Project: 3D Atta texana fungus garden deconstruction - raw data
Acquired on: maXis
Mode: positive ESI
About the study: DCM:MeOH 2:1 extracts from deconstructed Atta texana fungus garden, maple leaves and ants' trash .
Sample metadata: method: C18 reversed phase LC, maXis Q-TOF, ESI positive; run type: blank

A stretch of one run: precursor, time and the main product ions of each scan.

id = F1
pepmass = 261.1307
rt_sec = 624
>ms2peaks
m/z=95.0855, I=73
m/z=128.9873, I=56
m/z=163.0909, I=76
m/z=167.0724, I=103
m/z=180.1066, I=52
m/z=194.1076, I=51
m/z=208.8794, I=59
m/z=211.1502, I=55
m/z=219.0755, I=55
m/z=226.9561, I=58
m/z=227.0599, I=59
m/z=233.9121, I=45
m/z=259.1455, I=49
m/z=261.1291, I=1000

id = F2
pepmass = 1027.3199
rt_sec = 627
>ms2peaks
m/z=223.0671, I=270
m/z=299.0623, I=361
m/z=355.0721, I=1000
m/z=356.0685, I=316
m/z=359.0276, I=247
m/z=371.1012, I=462
m/z=429.0850, I=373
m/z=467.1037, I=406
m/z=507.0972, I=298
m/z=541.1207, I=969
m/z=542.1202, I=510
m/z=615.1401, I=303
m/z=1023.2195, I=378
m/z=1024.2136, I=383

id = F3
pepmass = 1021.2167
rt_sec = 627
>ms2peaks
m/z=223.0608, I=44
m/z=239.0926, I=59
m/z=299.0574, I=96
m/z=300.0601, I=51
m/z=355.0704, I=63
m/z=359.0258, I=50
m/z=371.1049, I=50
m/z=429.0896, I=52
m/z=467.0985, I=52
m/z=507.0898, I=71
m/z=541.1215, I=106
m/z=615.1371, I=56
m/z=1019.2192, I=889
m/z=1021.2184, I=1000

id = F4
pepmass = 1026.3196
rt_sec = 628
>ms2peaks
m/z=223.0603, I=226
m/z=299.0614, I=366
m/z=355.0672, I=723
m/z=356.0716, I=251
m/z=359.0265, I=393
m/z=371.0992, I=419
m/z=373.0903, I=267
m/z=467.1041, I=269
m/z=541.1217, I=1000
m/z=542.1202, I=415
m/z=543.1207, I=334
m/z=615.1420, I=285
m/z=1023.2148, I=471
m/z=1024.2188, I=329

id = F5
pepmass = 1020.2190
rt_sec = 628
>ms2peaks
m/z=167.0566, I=85
m/z=224.0618, I=53
m/z=225.0415, I=56
m/z=239.0945, I=224
m/z=299.0601, I=106
m/z=316.0424, I=54
m/z=355.0766, I=50
m/z=356.0700, I=70
m/z=360.0364, I=71
m/z=467.0950, I=94
m/z=507.0915, I=71
m/z=541.1182, I=159
m/z=615.1529, I=76
m/z=1020.2233, I=1000

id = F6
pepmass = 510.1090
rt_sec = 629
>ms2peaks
m/z=167.0544, I=146
m/z=207.0304, I=191
m/z=223.0630, I=846
m/z=224.0662, I=213
m/z=225.0440, I=1000
m/z=226.0435, I=234
m/z=227.0349, I=181
m/z=241.0234, I=135
m/z=299.0599, I=205
m/z=315.0422, I=229
m/z=353.0372, I=245
m/z=355.0298, I=123
m/z=371.0505, I=418
m/z=372.0471, I=125

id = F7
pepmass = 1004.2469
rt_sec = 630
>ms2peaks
m/z=223.0618, I=250
m/z=299.0640, I=289
m/z=300.0627, I=307
m/z=301.0590, I=255
m/z=355.0689, I=871
m/z=356.0681, I=626
m/z=357.0675, I=861
m/z=359.0279, I=439
m/z=361.0260, I=341
m/z=371.0991, I=388
m/z=372.1042, I=359
m/z=373.0985, I=248
m/z=429.0903, I=245
m/z=1004.2424, I=1000

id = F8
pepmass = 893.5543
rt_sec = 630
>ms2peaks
m/z=539.2419, I=1000
m/z=540.2456, I=336
m/z=541.2507, I=41
m/z=583.2296, I=31
m/z=614.2517, I=40
m/z=615.2581, I=319
m/z=616.2593, I=133
m/z=617.2618, I=31
m/z=893.5537, I=249

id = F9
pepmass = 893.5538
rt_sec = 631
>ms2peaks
m/z=539.2416, I=1000
m/z=540.2460, I=341
m/z=541.2489, I=76
m/z=583.2372, I=44
m/z=615.2585, I=295
m/z=616.2603, I=124
m/z=893.5504, I=254

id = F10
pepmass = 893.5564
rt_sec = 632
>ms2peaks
m/z=539.2410, I=1000
m/z=540.2446, I=350
m/z=541.2461, I=62
m/z=583.2291, I=46
m/z=615.2577, I=328
m/z=616.2619, I=101
m/z=893.5530, I=269

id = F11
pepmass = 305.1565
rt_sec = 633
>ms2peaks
m/z=97.1049, I=27
m/z=174.0919, I=28
m/z=174.1830, I=31
m/z=212.2391, I=36
m/z=214.9545, I=29
m/z=215.1307, I=33
m/z=222.1467, I=29
m/z=223.0584, I=28
m/z=245.1099, I=31
m/z=265.1371, I=27
m/z=285.1623, I=27
m/z=303.1431, I=79
m/z=303.1791, I=295
m/z=305.1585, I=1000

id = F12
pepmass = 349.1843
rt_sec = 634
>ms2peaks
m/z=105.0709, I=41
m/z=158.9577, I=41
m/z=163.1162, I=46
m/z=177.9428, I=37
m/z=182.9012, I=48
m/z=222.9262, I=45
m/z=232.9450, I=38
m/z=232.9651, I=45
m/z=255.0004, I=38
m/z=255.0587, I=47
m/z=291.1591, I=59
m/z=347.1720, I=91
m/z=347.1946, I=129
m/z=349.1818, I=1000
